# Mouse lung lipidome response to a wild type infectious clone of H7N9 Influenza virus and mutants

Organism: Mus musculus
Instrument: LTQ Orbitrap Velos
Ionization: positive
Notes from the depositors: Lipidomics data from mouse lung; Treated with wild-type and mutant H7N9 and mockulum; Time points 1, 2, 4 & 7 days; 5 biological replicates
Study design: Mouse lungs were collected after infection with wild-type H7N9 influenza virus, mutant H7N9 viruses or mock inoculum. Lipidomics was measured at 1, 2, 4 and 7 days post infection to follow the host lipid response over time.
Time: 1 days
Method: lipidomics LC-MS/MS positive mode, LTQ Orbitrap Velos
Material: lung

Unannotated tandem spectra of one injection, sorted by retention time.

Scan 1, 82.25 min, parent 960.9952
280.155 / 5,
424.304 / 4,
661.502 / 4,
681.677 / 4,
699.512 / 4,
771.561 / 5,
786.859 / 4,
808.792 / 5,
816.708 / 4,
875.581 / 4,
901.014 / 8,
902.483 / 4,
903.129 / 14,
918.635 / 4,
925.149 / 8,
925.943 / 46,
929.091 / 6,
930.930 / 4,
942.944 / 44,
944.001 / 100,
949.656 / 4,
951.975 / 5

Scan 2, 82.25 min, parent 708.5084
100.112 / 6,
133.085 / 2,
184.072 / 5,
430.793 / 4,
439.201 / 7,
448.803 / 20,
452.969 / 3,
495.263 / 83,
513.891 / 2,
514.886 / 27,
516.902 / 10,
532.896 / 8,
540.884 / 9,
541.883 / 3,
542.882 / 10,
550.907 / 5,
551.326 / 100,
558.947 / 9,
560.889 / 2,
607.388 / 49,
622.804 / 14,
663.452 / 10

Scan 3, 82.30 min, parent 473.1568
100.112 / 4,
103.075 / 17,
116.968 / 20,
123.041 / 4,
167.154 / 3,
181.083 / 4,
195.035 / 100,
197.076 / 3,
209.076 / 4,
237.082 / 40,
253.139 / 3,
255.119 / 6,
267.120 / 9,
281.136 / 4,
296.940 / 4,
313.159 / 3,
325.162 / 4,
341.152 / 3,
361.158 / 8,
402.811 / 2,
417.217 / 13,
469.315 / 3

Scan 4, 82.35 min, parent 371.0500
111.063 / 6,
128.987 / 35,
147.007 / 26,
195.082 / 20,
237.119 / 5,
241.171 / 36,
252.950 / 4,
255.220 / 8,
259.158 / 92,
268.245 / 16,
283.120 / 5,
294.990 / 11,
310.993 / 18,
313.150 / 5,
325.203 / 4,
327.320 / 4,
328.984 / 100,
329.874 / 4,
352.357 / 14,
353.213 / 43,
354.190 / 10,
355.068 / 42

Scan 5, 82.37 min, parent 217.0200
114.114 / 7,
123.162 / 4,
129.066 / 6,
135.097 / 4,
136.093 / 4,
147.189 / 12,
155.079 / 46,
157.026 / 77,
157.954 / 19,
159.050 / 6,
159.858 / 3,
161.105 / 6,
171.200 / 3,
173.119 / 70,
175.087 / 14,
175.988 / 52,
183.125 / 9,
185.211 / 9,
189.171 / 13,
198.147 / 3,
199.084 / 100,
200.084 / 24

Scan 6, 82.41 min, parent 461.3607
100.112 / 9,
124.078 / 3,
135.116 / 3,
137.056 / 4,
149.023 / 100,
157.195 / 2,
159.999 / 3,
176.975 / 3,
181.082 / 5,
193.110 / 2,
215.158 / 3,
255.119 / 12,
262.863 / 3,
269.132 / 5,
291.103 / 2,
319.250 / 2,
329.158 / 5,
333.330 / 2,
338.166 / 3,
351.986 / 3,
387.169 / 9

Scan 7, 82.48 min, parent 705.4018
93.069 / 6,
97.034 / 6,
123.042 / 16,
181.085 / 7,
184.072 / 39,
189.891 / 6,
195.098 / 9,
253.142 / 8,
259.064 / 100,
266.962 / 7,
314.349 / 6,
327.078 / 17,
453.215 / 18,
464.347 / 8,
469.328 / 12,
475.382 / 7,
485.322 / 8,
516.106 / 6,
579.350 / 11

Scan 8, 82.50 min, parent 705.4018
184.047 / 4,
258.999 / 64,
309.034 / 2,
453.359 / 2,
469.359 / 100,
470.064 / 2,
501.363 / 2,
517.410 / 3,
519.421 / 3,
559.571 / 3,
575.487 / 5,
579.455 / 15,
589.571 / 2,
617.469 / 4,
631.325 / 5,
643.676 / 3,
645.526 / 12,
647.503 / 6,
659.642 / 3,
687.167 / 16,
687.826 / 15,
688.543 / 6

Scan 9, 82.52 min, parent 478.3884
275.135 / 1,
379.344 / 2,
404.333 / 2,
415.305 / 1,
418.260 / 4,
419.687 / 3,
422.233 / 1,
433.270 / 100,
434.257 / 2,
442.353 / 3,
443.291 / 2,
460.344 / 17,
461.385 / 7,
469.458 / 1

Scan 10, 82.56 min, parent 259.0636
123.051 / 8,
129.034 / 5,
135.120 / 6,
153.118 / 4,
156.963 / 9,
175.116 / 16,
176.992 / 6,
185.193 / 22,
189.123 / 4,
199.102 / 39,
201.191 / 21,
203.106 / 9,
208.961 / 9,
212.055 / 4,
214.122 / 5,
215.142 / 10,
216.819 / 32,
223.984 / 8,
227.171 / 5,
231.112 / 12,
241.082 / 100,
242.117 / 48

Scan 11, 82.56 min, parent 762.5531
100.112 / 100,
124.999 / 2,
184.072 / 62,
185.076 / 3,
495.264 / 8,
551.326 / 15,
607.389 / 10,
663.451 / 3

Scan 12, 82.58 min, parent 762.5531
183.972 / 14,
506.203 / 1,
507.269 / 1,
577.602 / 1,
607.355 / 12,
621.531 / 1,
663.464 / 100,
664.452 / 4,
702.657 / 2,
704.576 / 2,
726.699 / 1,
727.600 / 1,
743.724 / 2,
744.672 / 6,
745.791 / 4

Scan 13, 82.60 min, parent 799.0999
184.006 / 12,
411.192 / 14,
429.065 / 14,
585.628 / 12,
594.515 / 11,
605.316 / 23,
617.269 / 10,
657.659 / 17,
669.507 / 15,
685.633 / 12,
693.565 / 12,
711.777 / 11,
737.896 / 20,
739.623 / 75,
740.770 / 45,
741.661 / 21,
754.723 / 11,
755.620 / 17,
763.732 / 11,
780.781 / 73,
781.765 / 100,
782.605 / 11

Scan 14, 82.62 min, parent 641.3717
195.050 / 39,
283.240 / 35,
284.133 / 17,
312.249 / 11,
339.299 / 14,
395.373 / 10,
397.208 / 10,
405.245 / 19,
435.363 / 10,
447.262 / 13,
469.410 / 16,
553.342 / 11,
567.401 / 21,
578.464 / 11,
581.479 / 38,
582.797 / 10,
583.534 / 28,
585.443 / 9,
605.748 / 10,
622.867 / 36,
623.715 / 100,
624.611 / 22

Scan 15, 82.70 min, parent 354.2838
103.079 / 100,
175.017 / 66,
175.824 / 1,
335.263 / 2,
337.213 / 29

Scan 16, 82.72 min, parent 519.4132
255.186 / 12,
281.137 / 10,
313.228 / 7,
387.294 / 13,
419.317 / 9,
420.464 / 11,
431.438 / 11,
443.384 / 7,
445.422 / 14,
459.310 / 32,
460.221 / 10,
461.409 / 14,
462.301 / 8,
473.468 / 9,
474.348 / 13,
477.217 / 11,
483.369 / 15,
484.346 / 7,
500.498 / 14,
501.449 / 100,
502.420 / 32,
503.202 / 7

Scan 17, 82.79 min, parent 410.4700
100.102 / 2,
123.024 / 1,
216.968 / 11,
238.134 / 1,
251.139 / 1,
310.328 / 1,
323.295 / 1,
347.299 / 1,
348.994 / 1,
350.236 / 4,
351.150 / 2,
352.327 / 1,
353.195 / 1,
365.316 / 2,
366.928 / 1,
368.439 / 1,
369.206 / 2,
374.354 / 1,
375.274 / 1,
392.283 / 14,
393.339 / 8,
410.472 / 100

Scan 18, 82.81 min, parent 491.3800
123.055 / 4,
193.117 / 4,
333.298 / 7,
361.218 / 6,
379.181 / 6,
391.390 / 8,
392.300 / 13,
403.331 / 17,
415.338 / 6,
417.283 / 11,
429.477 / 5,
431.285 / 36,
433.391 / 18,
435.265 / 6,
445.323 / 6,
446.378 / 5,
447.400 / 5,
450.104 / 7,
455.307 / 11,
473.343 / 100,
474.306 / 19,
482.838 / 14

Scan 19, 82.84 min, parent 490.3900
297.214 / 5,
307.211 / 6,
308.218 / 5,
355.252 / 6,
360.294 / 6,
391.247 / 71,
402.035 / 11,
427.401 / 7,
430.178 / 25,
431.224 / 15,
432.314 / 16,
433.415 / 12,
434.413 / 6,
445.312 / 59,
450.279 / 7,
452.990 / 6,
454.536 / 11,
455.324 / 28,
458.134 / 6,
471.553 / 5,
472.433 / 100,
473.336 / 51

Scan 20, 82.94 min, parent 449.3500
95.085 / 15,
100.112 / 6,
109.100 / 8,
123.116 / 10,
135.117 / 5,
149.023 / 14,
150.026 / 13,
151.028 / 6,
187.091 / 4,
336.258 / 4,
346.000 / 5,
389.221 / 5,
389.270 / 6,
431.309 / 9,
449.355 / 100

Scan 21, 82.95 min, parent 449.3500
141.056 / 84,
142.078 / 68,
143.157 / 13,
149.041 / 7,
150.050 / 7,
151.077 / 6,
289.112 / 56,
290.166 / 93,
291.156 / 100,
307.166 / 11,
308.270 / 27,
309.223 / 39,
361.341 / 9,
375.279 / 6,
389.315 / 33,
391.287 / 16,
403.427 / 8,
407.150 / 6,
413.293 / 11,
430.458 / 12,
431.338 / 85,
432.294 / 8

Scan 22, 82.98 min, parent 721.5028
267.083 / 12,
423.295 / 13,
489.532 / 15,
491.257 / 13,
517.280 / 22,
531.397 / 14,
533.385 / 21,
559.312 / 17,
578.559 / 27,
589.377 / 29,
591.446 / 17,
623.548 / 29,
633.520 / 18,
647.566 / 33,
659.778 / 15,
661.447 / 85,
663.408 / 14,
676.721 / 22,
685.628 / 14,
702.885 / 39,
703.653 / 100,
704.529 / 18

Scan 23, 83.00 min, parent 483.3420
171.050 / 10,
237.099 / 9,
251.113 / 12,
254.996 / 9,
259.070 / 39,
267.073 / 9,
309.230 / 9,
311.266 / 10,
329.208 / 39,
343.174 / 31,
351.146 / 10,
353.263 / 25,
409.268 / 16,
423.261 / 37,
425.130 / 21,
427.241 / 9,
438.339 / 9,
441.425 / 14,
447.421 / 9,
465.271 / 100,
466.439 / 49,
474.951 / 9

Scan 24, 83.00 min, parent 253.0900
95.085 / 3,
100.112 / 6,
108.926 / 46,
109.101 / 3,
116.968 / 5,
121.101 / 2,
123.080 / 2,
126.937 / 12,
132.962 / 18,
137.096 / 2,
149.132 / 2,
150.954 / 2,
150.973 / 5,
168.983 / 100,
179.067 / 3,
195.035 / 6,
195.100 / 3,
211.030 / 26,
211.152 / 3,
217.157 / 3,
235.167 / 4,
235.204 / 2

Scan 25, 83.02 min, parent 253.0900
95.088 / 2,
109.131 / 2,
111.075 / 2,
123.081 / 5,
125.057 / 2,
139.046 / 2,
147.174 / 2,
151.091 / 2,
153.086 / 2,
168.900 / 9,
175.100 / 3,
177.039 / 3,
179.063 / 5,
192.985 / 16,
195.016 / 19,
197.161 / 4,
207.205 / 6,
210.950 / 100,
217.180 / 13,
225.158 / 2,
235.111 / 59,
236.177 / 4

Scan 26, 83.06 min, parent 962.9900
587.645 / 8,
590.552 / 7,
677.599 / 10,
730.565 / 11,
801.552 / 9,
814.962 / 10,
833.181 / 7,
867.008 / 7,
874.748 / 9,
878.666 / 10,
880.757 / 8,
882.032 / 7,
898.208 / 7,
902.782 / 35,
905.016 / 44,
905.850 / 7,
920.922 / 6,
926.885 / 7,
928.135 / 27,
930.125 / 10,
945.029 / 60,
945.960 / 100

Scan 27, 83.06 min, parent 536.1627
100.112 / 6,
147.065 / 3,
149.044 / 57,
167.055 / 13,
221.083 / 13,
223.062 / 9,
225.042 / 5,
239.093 / 7,
281.050 / 71,
283.029 / 1,
299.060 / 100,
320.919 / 2,
326.964 / 7,
341.017 / 11,
344.975 / 24,
355.069 / 3,
358.846 / 2,
359.027 / 16,
415.035 / 38,
417.855 / 6,
476.868 / 6

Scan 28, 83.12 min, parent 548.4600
305.115 / 10,
306.216 / 8,
341.199 / 5,
417.687 / 5,
418.386 / 7,
448.512 / 13,
449.386 / 36,
460.332 / 7,
461.458 / 7,
475.532 / 11,
487.421 / 5,
488.369 / 18,
489.323 / 7,
490.386 / 18,
491.312 / 7,
492.508 / 7,
503.471 / 8,
513.388 / 7,
529.610 / 6,
530.501 / 100,
531.365 / 44,
532.243 / 6

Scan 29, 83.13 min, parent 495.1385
95.085 / 3,
97.100 / 1,
100.111 / 2,
109.101 / 2,
114.913 / 2,
123.040 / 1,
123.117 / 1,
156.960 / 2,
181.084 / 1,
209.077 / 1,
217.016 / 5,
259.064 / 100,
327.076 / 32,
383.139 / 54,
439.201 / 42

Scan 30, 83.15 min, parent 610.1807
100.112 / 3,
149.044 / 15,
167.055 / 5,
221.083 / 25,
225.041 / 3,
239.094 / 13,
255.231 / 1,
266.998 / 5,
268.976 / 1,
281.050 / 14,
283.262 / 10,
285.008 / 29,
299.060 / 19,
311.292 / 2,
326.962 / 1,
339.037 / 1,
344.974 / 5,
355.068 / 100,
400.983 / 12,
415.034 / 9,
418.994 / 7,
489.058 / 2

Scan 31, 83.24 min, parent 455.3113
181.079 / 12,
209.049 / 15,
265.314 / 14,
267.119 / 21,
281.099 / 16,
295.150 / 14,
315.204 / 26,
323.242 / 14,
325.259 / 33,
329.149 / 31,
341.247 / 11,
367.179 / 29,
381.187 / 24,
395.188 / 54,
397.244 / 26,
399.216 / 20,
409.222 / 16,
410.247 / 13,
419.355 / 11,
437.377 / 100,
438.341 / 52,
446.953 / 12

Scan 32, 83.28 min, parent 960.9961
235.172 / 4,
605.023 / 3,
661.703 / 4,
691.771 / 4,
704.852 / 3,
828.660 / 5,
844.907 / 5,
858.034 / 4,
859.164 / 6,
882.962 / 3,
886.864 / 4,
897.955 / 6,
898.767 / 9,
900.837 / 5,
901.721 / 4,
903.004 / 23,
903.890 / 4,
915.864 / 4,
926.013 / 25,
929.020 / 5,
943.039 / 28,
943.897 / 100

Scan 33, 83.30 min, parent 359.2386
123.149 / 9,
164.984 / 7,
195.168 / 7,
197.036 / 9,
211.073 / 25,
227.126 / 7,
247.170 / 9,
271.272 / 18,
285.112 / 11,
289.217 / 6,
295.245 / 6,
298.898 / 19,
299.754 / 7,
301.233 / 10,
303.287 / 11,
313.302 / 19,
314.242 / 15,
317.036 / 19,
323.222 / 7,
331.312 / 7,
341.210 / 100,
342.244 / 31

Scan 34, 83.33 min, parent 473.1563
100.112 / 3,
102.018 / 2,
103.075 / 16,
116.968 / 22,
121.099 / 2,
134.978 / 2,
174.968 / 3,
181.081 / 5,
195.035 / 100,
195.098 / 5,
197.078 / 4,
209.076 / 4,
237.082 / 35,
255.118 / 10,
267.119 / 6,
296.940 / 8,
312.715 / 3,
325.163 / 4,
341.157 / 4,
361.153 / 9,
417.217 / 13,
454.867 / 2

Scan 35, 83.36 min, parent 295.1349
109.129 / 3,
123.129 / 7,
137.032 / 5,
149.174 / 6,
153.135 / 2,
177.103 / 3,
179.134 / 5,
183.137 / 4,
193.235 / 3,
221.097 / 5,
235.077 / 15,
237.093 / 100,
238.174 / 3,
239.144 / 5,
249.259 / 7,
253.240 / 9,
259.263 / 8,
263.247 / 3,
267.300 / 3,
276.260 / 3,
277.203 / 66,
278.169 / 5

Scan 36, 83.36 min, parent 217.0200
98.975 / 1,
111.044 / 2,
114.091 / 1,
155.070 / 7,
157.096 / 1,
157.934 / 1,
158.012 / 1,
173.080 / 5,
174.970 / 1,
175.111 / 1,
175.985 / 1,
193.994 / 1,
199.097 / 1,
217.017 / 100

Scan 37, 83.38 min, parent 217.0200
115.046 / 4,
117.027 / 5,
121.099 / 3,
133.101 / 5,
135.100 / 3,
143.082 / 3,
145.075 / 5,
147.135 / 4,
155.079 / 25,
157.010 / 65,
157.964 / 22,
159.172 / 6,
161.177 / 7,
173.024 / 92,
175.095 / 11,
176.033 / 41,
182.061 / 8,
183.028 / 5,
185.180 / 3,
189.076 / 10,
199.100 / 100,
200.096 / 24

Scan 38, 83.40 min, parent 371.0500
100.119 / 5,
111.080 / 7,
128.940 / 34,
147.010 / 22,
195.046 / 21,
223.154 / 5,
241.084 / 29,
255.073 / 6,
259.173 / 94,
268.284 / 10,
283.222 / 6,
294.997 / 11,
297.211 / 5,
309.221 / 5,
311.131 / 20,
313.165 / 8,
325.374 / 5,
328.994 / 100,
352.261 / 12,
353.176 / 41,
354.203 / 5,
355.075 / 43

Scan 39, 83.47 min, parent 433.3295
85.085 / 34,
99.040 / 14,
127.051 / 58,
141.033 / 63,
148.943 / 21,
208.996 / 3,
211.004 / 6,
238.907 / 3,
275.070 / 100,
287.161 / 3,
289.083 / 94,
293.119 / 32,
307.139 / 26,
318.981 / 8,
320.867 / 48,
321.820 / 3,
322.989 / 40,
345.261 / 5,
373.366 / 7,
375.232 / 3,
415.339 / 23,
416.277 / 5

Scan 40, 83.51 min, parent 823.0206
445.403 / 3,
505.217 / 3,
523.534 / 7,
543.545 / 3,
549.508 / 24,
550.549 / 3,
551.542 / 23,
563.534 / 4,
577.577 / 12,
578.415 / 3,
628.996 / 72,
669.580 / 3,
747.717 / 3,
762.132 / 6,
762.982 / 3,
763.653 / 13,
764.816 / 100,
765.786 / 3,
777.674 / 3,
788.564 / 3,
804.791 / 18,
805.695 / 17

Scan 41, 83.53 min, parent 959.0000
353.185 / 15,
697.778 / 17,
754.728 / 14,
765.390 / 15,
770.759 / 24,
771.487 / 14,
813.680 / 19,
826.664 / 17,
841.476 / 13,
856.837 / 44,
880.840 / 14,
896.824 / 14,
897.748 / 21,
898.938 / 100,
899.694 / 20,
900.927 / 89,
901.730 / 16,
905.885 / 14,
910.938 / 17,
922.855 / 35,
940.857 / 99,
941.904 / 40

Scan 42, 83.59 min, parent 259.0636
123.069 / 7,
139.076 / 18,
147.147 / 10,
148.966 / 6,
156.948 / 17,
175.094 / 8,
179.061 / 7,
185.135 / 16,
198.016 / 5,
199.069 / 36,
200.099 / 7,
201.076 / 11,
203.161 / 8,
215.103 / 8,
217.018 / 63,
223.101 / 11,
224.184 / 6,
227.181 / 10,
231.222 / 18,
241.121 / 100,
242.165 / 46,
242.773 / 9

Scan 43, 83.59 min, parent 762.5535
100.112 / 100,
125.000 / 1,
184.072 / 64,
185.076 / 3,
495.264 / 8,
551.325 / 15,
607.387 / 12,
663.450 / 3

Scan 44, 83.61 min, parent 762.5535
183.955 / 13,
283.109 / 2,
505.311 / 1,
577.587 / 2,
607.455 / 9,
621.574 / 1,
663.460 / 100,
664.473 / 3,
702.642 / 3,
717.861 / 2,
719.262 / 1,
726.709 / 1,
743.820 / 1,
744.760 / 8,
745.784 / 2

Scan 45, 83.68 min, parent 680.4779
456.224 / 3,
487.101 / 3,
550.388 / 4,
552.515 / 3,
563.427 / 3,
564.536 / 3,
567.389 / 3,
581.345 / 3,
592.519 / 3,
606.432 / 5,
608.581 / 3,
617.645 / 5,
620.476 / 11,
622.587 / 8,
623.468 / 3,
624.449 / 25,
626.933 / 14,
638.458 / 3,
644.834 / 6,
645.779 / 8,
662.457 / 100,
663.584 / 29

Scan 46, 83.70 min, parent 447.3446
85.119 / 20,
99.099 / 19,
141.072 / 85,
149.015 / 8,
167.063 / 2,
287.341 / 2,
289.163 / 100,
290.185 / 1,
307.188 / 39,
431.179 / 2

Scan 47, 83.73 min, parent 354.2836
103.062 / 100,
119.043 / 1,
163.107 / 1,
175.102 / 75,
336.405 / 7,
337.257 / 30

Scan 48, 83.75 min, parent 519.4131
255.103 / 6,
281.259 / 8,
325.198 / 9,
327.244 / 6,
371.192 / 6,
387.188 / 10,
403.292 / 6,
419.447 / 8,
420.394 / 6,
431.522 / 6,
445.296 / 15,
457.472 / 8,
459.371 / 18,
461.286 / 20,
473.690 / 6,
474.424 / 7,
477.340 / 8,
483.570 / 13,
500.713 / 13,
501.474 / 100,
502.401 / 22,
503.239 / 8

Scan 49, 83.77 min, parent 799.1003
427.025 / 13,
429.049 / 16,
585.715 / 13,
637.305 / 13,
641.492 / 10,
643.671 / 10,
657.633 / 13,
658.666 / 12,
699.593 / 11,
711.725 / 18,
737.907 / 16,
738.713 / 23,
739.579 / 100,
740.655 / 44,
741.723 / 23,
753.717 / 13,
754.549 / 11,
755.623 / 36,
756.553 / 16,
762.864 / 16,
780.743 / 79,
781.727 / 97

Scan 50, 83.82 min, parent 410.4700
216.952 / 90,
222.105 / 5,
267.236 / 7,
279.140 / 6,
293.225 / 5,
294.150 / 5,
311.266 / 10,
321.227 / 5,
336.177 / 8,
338.348 / 5,
350.210 / 45,
351.114 / 10,
352.373 / 14,
353.225 / 5,
364.348 / 10,
365.317 / 19,
369.154 / 24,
374.339 / 11,
375.303 / 7,
376.268 / 5,
392.296 / 100,
393.225 / 57

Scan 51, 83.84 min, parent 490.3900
289.074 / 9,
383.320 / 9,
391.341 / 95,
402.000 / 11,
405.229 / 12,
415.260 / 14,
429.325 / 8,
430.268 / 25,
431.179 / 20,
432.411 / 10,
433.251 / 12,
444.698 / 15,
445.360 / 61,
446.253 / 9,
447.440 / 14,
448.288 / 8,
449.957 / 23,
454.673 / 25,
455.350 / 20,
471.766 / 13,
472.444 / 100,
473.334 / 59

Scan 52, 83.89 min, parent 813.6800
184.040 / 100,
185.126 / 3,
539.342 / 3,
627.575 / 6,
628.631 / 19,
659.502 / 3,
725.675 / 4,
726.633 / 4,
728.764 / 3,
739.604 / 3,
751.890 / 5,
753.025 / 4,
753.729 / 13,
754.822 / 10,
755.764 / 8,
756.715 / 3,
770.775 / 3,
771.623 / 3,
777.783 / 3,
794.874 / 6,
795.746 / 48,
796.598 / 6

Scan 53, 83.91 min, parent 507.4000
225.129 / 3,
361.296 / 2,
375.367 / 3,
377.282 / 3,
393.321 / 4,
405.335 / 3,
419.474 / 4,
425.287 / 3,
433.414 / 3,
447.394 / 21,
448.487 / 8,
449.402 / 8,
450.161 / 8,
461.521 / 13,
462.413 / 100,
463.423 / 3,
471.446 / 4,
475.429 / 3,
479.530 / 2,
488.678 / 7,
489.479 / 51,
490.426 / 9

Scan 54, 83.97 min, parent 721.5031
184.151 / 25,
351.120 / 14,
416.978 / 21,
475.291 / 18,
485.418 / 17,
517.387 / 23,
523.632 / 15,
575.569 / 20,
578.708 / 21,
589.436 / 20,
591.522 / 18,
617.566 / 13,
647.414 / 22,
661.536 / 100,
663.441 / 29,
664.459 / 16,
676.707 / 16,
685.755 / 15,
689.556 / 14,
702.966 / 26,
703.696 / 91,
704.590 / 42

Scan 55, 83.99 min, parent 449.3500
95.085 / 4,
100.112 / 4,
109.101 / 10,
123.080 / 4,
146.146 / 3,
149.022 / 10,
150.026 / 8,
151.027 / 6,
163.867 / 3,
249.105 / 3,
318.314 / 3,
318.324 / 3,
389.229 / 5,
431.314 / 6,
436.481 / 3,
439.194 / 3,
449.356 / 100

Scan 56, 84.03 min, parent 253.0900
100.112 / 5,
107.085 / 2,
108.926 / 49,
109.101 / 3,
116.967 / 6,
123.080 / 2,
123.116 / 2,
126.936 / 12,
132.962 / 17,
149.132 / 3,
150.955 / 2,
150.973 / 5,
168.983 / 100,
179.067 / 4,
193.001 / 2,
193.019 / 2,
195.035 / 6,
195.100 / 3,
211.030 / 26,
211.151 / 2,
217.158 / 3,
235.166 / 4

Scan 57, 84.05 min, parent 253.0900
109.118 / 2,
111.097 / 3,
123.016 / 5,
125.027 / 2,
127.002 / 2,
137.013 / 3,
147.001 / 2,
151.083 / 4,
165.150 / 3,
168.950 / 10,
177.099 / 2,
179.092 / 7,
181.089 / 4,
192.993 / 16,
195.009 / 20,
197.186 / 3,
207.201 / 4,
210.925 / 100,
217.170 / 14,
225.194 / 3,
235.131 / 70,
236.135 / 4

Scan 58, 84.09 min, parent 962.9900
311.197 / 10,
325.201 / 8,
544.535 / 8,
577.570 / 8,
669.217 / 7,
730.841 / 6,
764.601 / 9,
769.442 / 8,
772.843 / 7,
791.479 / 6,
831.613 / 7,
878.325 / 9,
899.853 / 7,
902.902 / 27,
903.809 / 15,
905.055 / 47,
912.993 / 6,
927.237 / 10,
928.022 / 20,
932.038 / 6,
944.774 / 34,
945.874 / 100

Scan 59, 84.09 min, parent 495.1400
217.016 / 1,
259.064 / 100,
383.139 / 5,
439.201 / 18

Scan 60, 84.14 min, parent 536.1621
100.112 / 5,
147.065 / 4,
149.044 / 58,
167.054 / 15,
221.083 / 12,
223.062 / 11,
225.041 / 3,
239.094 / 5,
281.050 / 78,
299.060 / 100,
320.916 / 2,
322.915 / 1,
326.964 / 5,
341.016 / 10,
344.975 / 24,
355.066 / 2,
359.027 / 16,
399.006 / 2,
415.035 / 47,
417.854 / 7,
476.869 / 8,
503.108 / 2
